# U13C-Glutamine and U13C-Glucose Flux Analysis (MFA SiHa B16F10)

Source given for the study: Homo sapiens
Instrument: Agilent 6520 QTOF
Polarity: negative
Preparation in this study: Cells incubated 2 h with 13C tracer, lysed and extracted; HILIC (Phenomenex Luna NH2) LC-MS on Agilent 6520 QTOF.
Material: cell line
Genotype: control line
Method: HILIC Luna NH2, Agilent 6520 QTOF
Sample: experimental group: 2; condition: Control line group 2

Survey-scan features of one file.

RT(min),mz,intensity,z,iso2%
19.21,880.025,4.7e3,-,-
19.21,691.975,4.6e3,-,-
19.45,176.896,5.6e3,1,-
19.45,358.017,5.1e3,-,-
19.46,320.062,4.2e4,1,19
19.46,302.052,2.5e4,1,21
19.46,240.051,7.1e3,1,23
19.46,324.076,5.4e3,-,-
19.46,342.045,5.0e3,-,-
19.48,323.072,5.3e3,-,-
19.55,1040.039,9.6e3,1,-
19.55,966.000,5.1e3,-,-
19.80,210.915,8.2e3,-,-
20.01,258.921,7.8e3,-,-
20.15,270.883,6.4e3,-,-
20.21,286.912,4.6e3,-,-
20.48,482.961,5.6e3,-,-
20.50,487.979,9.3e3,1,-
20.50,408.011,4.4e3,1,-
20.51,489.985,4.6e3,-,-
20.56,263.005,9.2e3,-,-
20.60,511.004,1.6e4,-,-
20.60,306.076,1.2e4,-,-
20.61,505.988,2.1e4,1,13
20.61,527.965,4.9e3,-,-
20.63,431.038,5.8e3,-,-
20.63,543.943,4.8e3,-,-
20.63,532.984,4.3e3,1,-
20.68,980.019,2.6e5,1,4
20.68,119.035,4.4e4,1,-
20.68,805.987,3.3e4,1,-
20.68,1040.041,2.3e4,1,-
20.68,966.002,1.1e4,1,-
20.68,705.991,4.7e3,-,-
20.68,983.000,4.6e3,-,-
20.71,426.022,7.6e3,-,-
21.13,176.896,4.6e3,-,-
21.85,980.018,2.8e5,1,4
21.85,119.036,3.9e4,1,-
21.85,805.986,3.2e4,1,-
21.85,1040.039,2.2e4,1,-
21.85,966.000,1.1e4,1,-
21.85,705.991,4.4e3,-,-
22.20,980.016,2.9e5,1,4
22.20,119.036,4.4e4,1,-
22.20,805.985,3.5e4,1,-
22.20,1040.037,2.3e4,1,-
22.20,966.001,1.1e4,1,-
22.20,982.998,4.9e3,-,-
22.71,194.907,1.7e4,-,-
22.85,194.913,1.4e4,-,-
22.95,194.907,1.3e4,-,-
23.23,440.872,1.4e4,-,-
23.36,439.876,7.2e3,-,-
23.40,518.849,1.5e4,-,-
23.41,577.819,6.3e3,-,-
23.41,380.905,5.1e3,-,-
23.46,194.935,9.6e3,-,-
23.46,520.847,4.9e3,-,-
23.46,413.863,4.5e3,-,-
23.50,500.839,8.7e3,1,-
23.50,517.852,7.3e3,-,-
23.50,499.842,4.6e3,-,-
23.51,580.814,4.8e3,-,-
23.60,519.849,6.5e3,-,-
23.68,258.921,1.9e4,-,-
23.75,579.816,6.4e3,-,-
23.91,318.888,6.7e3,-,-
24.10,656.792,5.6e3,-,-
24.11,441.872,4.8e3,-,-
24.21,413.860,4.4e3,-,-
24.46,638.783,5.1e3,-,-
24.55,578.816,1.4e4,-,-
24.75,194.934,8.0e3,-,-
24.80,194.906,1.0e4,-,-
24.86,257.925,5.1e3,-,-
25.11,980.021,3.1e5,1,4
25.11,119.036,5.0e4,1,-
25.11,805.988,3.5e4,1,-
25.11,1040.045,2.6e4,-,-
25.11,966.005,1.1e4,1,14
25.11,705.993,4.7e3,-,-
25.15,194.906,9.5e3,-,-
25.18,536.807,6.5e3,-,-
25.30,413.861,4.6e3,-,-
25.31,458.830,4.9e3,1,20
25.41,174.956,1.6e4,-,-
25.45,457.832,6.7e3,-,-
25.76,398.863,1.5e4,-,-
26.03,413.858,4.6e3,-,-
26.06,194.920,7.9e3,-,-
26.08,194.906,9.5e3,-,-
26.25,413.856,4.6e3,-,-
26.30,455.835,4.4e3,-,-
26.45,476.840,1.3e4,-,-
26.45,194.936,6.9e3,-,-
26.45,594.776,4.9e3,-,-
26.46,415.874,5.2e3,-,-
26.50,396.865,6.8e4,-,-
26.55,474.842,4.8e4,-,-
26.55,395.868,1.6e4,-,-
26.56,397.865,2.0e4,-,-
26.56,456.832,1.7e4,-,-
26.58,335.902,2.3e4,-,-
26.61,534.809,1.9e4,1,-
26.63,475.842,1.7e4,-,-
26.65,473.845,1.2e4,-,-
26.65,552.818,6.7e3,-,-
26.65,413.857,4.5e3,-,-
26.68,336.899,1.0e5,-,-
26.68,338.897,1.8e4,1,10
26.70,414.874,1.6e4,-,-
26.70,533.812,5.1e3,-,-
26.73,274.881,1.1e4,-,-
26.75,412.825,1.2e4,-,-
26.76,154.947,1.2e5,-,-
26.76,337.898,2.4e4,-,-
26.78,173.958,2.0e4,-,-
26.78,155.947,1.3e4,-,-
26.80,194.936,6.1e3,-,-
26.81,156.946,1.0e4,-,-
26.81,194.907,9.2e3,-,-
26.81,371.868,5.7e3,-,-
26.81,490.801,5.7e3,1,-
26.85,310.902,2.6e4,1,-
26.86,352.858,1.8e4,1,25
26.86,234.922,8.5e3,1,-
26.86,214.914,4.9e3,-,-
26.88,172.958,1.9e5,-,-
26.88,292.891,6.9e4,-,-
26.88,136.937,3.0e4,-,-
26.88,293.891,1.4e4,-,-
26.88,294.889,1.2e4,1,-
26.88,233.924,1.0e4,-,-
26.88,372.866,4.5e3,-,-
26.90,232.925,5.9e4,-,-
26.90,370.868,2.0e4,-,-
26.90,430.835,8.2e3,-,-
26.91,312.899,5.1e3,-,-
27.16,235.182,1.2e4,-,-
27.23,211.080,4.5e4,1,6
27.23,289.058,2.3e4,1,-
27.25,271.102,5.2e4,1,6
27.25,59.016,3.1e4,1,-
27.25,93.036,2.2e4,1,-
27.35,227.202,1.1e4,1,-
27.36,439.113,4.5e3,-,-
27.38,265.148,6.7e4,1,6
27.38,194.906,5.8e3,-,-
27.43,285.099,3.2e4,1,11
27.43,255.233,5.4e3,1,-
27.45,345.116,7.8e3,1,-
27.48,194.906,5.5e3,1,-
27.58,283.264,6.8e3,1,-
27.71,359.117,6.1e3,1,18
27.76,543.100,9.8e3,1,27
27.78,408.156,4.3e3,-,-
27.80,405.156,1.7e5,1,12
27.81,465.170,3.4e4,1,15
27.83,441.132,3.6e4,1,45
28.16,479.174,7.9e3,-,-
28.21,263.005,1.2e4,-,-
28.23,286.911,6.7e3,1,-
28.26,456.831,5.1e3,-,-
28.28,396.865,1.9e4,-,-
28.28,395.868,4.7e3,-,-
28.31,475.841,5.2e3,-,-
28.40,534.808,5.8e3,-,-
28.41,397.865,5.8e3,-,-
28.41,414.873,4.9e3,-,-
28.51,474.842,1.3e4,-,-
28.56,409.244,5.3e3,-,-
28.63,391.288,2.9e4,-,-
28.65,331.267,3.0e4,1,8
28.68,600.234,1.0e4,-,-
28.71,392.290,7.8e3,-,-
28.73,599.231,2.1e4,-,-
28.75,601.233,4.8e3,1,-
28.78,635.208,7.4e3,1,60
29.50,208.934,6.6e3,-,-
29.51,390.311,6.0e3,-,-
29.55,744.554,8.5e3,-,-
29.65,329.288,7.1e3,1,-
29.68,175.043,3.1e4,-,-
29.71,389.309,2.2e4,-,-
30.21,207.069,1.4e4,-,-
30.90,119.036,2.2e4,-,-
30.90,955.971,1.4e4,1,36
30.90,966.996,8.7e3,1,-
30.90,996.011,7.9e3,-,-
30.91,1040.038,6.2e3,-,-
30.91,966.000,4.7e3,-,-
31.06,172.963,3.9e4,-,-
31.06,208.939,6.1e3,-,-
31.08,207.075,1.4e4,-,-
31.10,232.930,1.1e4,-,-
31.11,265.156,9.8e3,1,8
31.11,248.979,4.6e3,-,-
31.13,136.942,7.0e3,-,-
31.13,176.050,4.4e3,-,-
31.15,173.964,4.3e3,-,-
31.18,208.943,6.0e3,-,-
31.21,336.905,1.3e4,-,-
33.91,980.017,4.7e5,1,4
33.91,119.036,3.1e5,1,-
33.91,1040.039,2.8e5,1,5
33.91,966.001,2.4e5,1,7
33.91,805.985,1.8e5,1,3
33.91,982.991,6.6e4,1,-
33.91,999.920,4.2e4,1,96
33.91,1176.235,2.5e4,1,-
33.91,705.991,2.2e4,1,-
33.91,996.010,1.6e4,1,6
33.91,237.090,1.4e4,-,-
33.91,691.975,1.3e4,-,-
33.91,261.061,1.2e4,-,-
33.91,1031.979,1.1e4,-,-
33.91,255.233,1.1e4,1,-
33.91,1033.988,8.5e3,-,-
33.93,955.973,9.0e5,1,32
